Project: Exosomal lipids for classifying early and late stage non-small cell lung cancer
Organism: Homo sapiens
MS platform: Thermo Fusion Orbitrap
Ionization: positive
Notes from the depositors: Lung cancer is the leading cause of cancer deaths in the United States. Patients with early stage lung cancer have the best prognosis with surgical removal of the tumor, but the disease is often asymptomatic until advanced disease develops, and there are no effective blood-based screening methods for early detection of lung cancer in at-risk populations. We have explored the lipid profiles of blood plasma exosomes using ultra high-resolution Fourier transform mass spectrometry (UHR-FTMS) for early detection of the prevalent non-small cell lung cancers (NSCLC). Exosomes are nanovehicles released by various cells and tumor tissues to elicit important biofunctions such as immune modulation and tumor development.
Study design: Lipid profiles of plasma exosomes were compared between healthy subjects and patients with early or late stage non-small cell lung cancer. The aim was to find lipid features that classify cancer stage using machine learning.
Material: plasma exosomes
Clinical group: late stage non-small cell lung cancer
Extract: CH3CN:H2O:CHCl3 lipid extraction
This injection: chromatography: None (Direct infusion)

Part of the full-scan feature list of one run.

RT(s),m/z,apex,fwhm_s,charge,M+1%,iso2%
97,417.231,1.1e5,38,-,-,-
102,237.185,1.9e5,54,-,-,-
102,564.447,1.7e5,54,-,-,-
102,362.759,1.7e5,27,-,-,-
102,314.269,1.2e5,43,-,-,-
102,393.755,1.2e5,70,-,-,-
108,685.436,9.5e5,231,-,-,-
108,484.384,5.0e5,231,-,-,-
108,647.459,2.0e5,178,-,-,-
108,608.473,1.8e5,43,-,-,-
108,291.195,1.6e5,27,-,-,-
108,714.536,1.3e5,22,-,-,-
108,574.286,1.2e5,59,-,-,-
108,520.421,1.2e5,32,-,-,-
108,372.104,1.1e5,81,-,-,-
113,786.601,2.4e6,27,-,-,-
113,284.258,4.3e5,226,-,-,-
113,504.328,1.4e5,140,-,-,-
113,834.601,1.3e5,183,-,-,-
113,604.370,1.1e5,43,-,-,-
119,787.669,1.9e5,215,-,-,-
119,660.489,1.5e5,145,-,-,-
119,419.775,1.1e5,70,-,-,-
124,984.878,3.4e5,231,-,-,-
124,734.569,2.7e5,231,-,-,-
124,813.620,2.0e5,226,-,-,-
124,904.832,1.5e5,43,-,-,-
124,455.249,1.4e5,70,-,-,-
124,512.504,1.2e5,70,-,-,-
124,612.432,1.2e5,38,-,-,-
124,666.434,1.1e5,38,-,-,-
129,1048.773,1.8e5,231,-,-,-
129,824.770,1.5e5,38,-,-,-
129,228.232,1.4e5,48,-,-,-
129,811.669,1.3e5,183,-,-,-
129,653.422,1.2e5,43,-,-,-
135,462.147,6.7e5,231,-,-,-
135,686.439,5.0e5,231,-,-,-
135,454.498,1.2e5,59,-,-,-
135,683.657,1.2e5,38,-,-,-
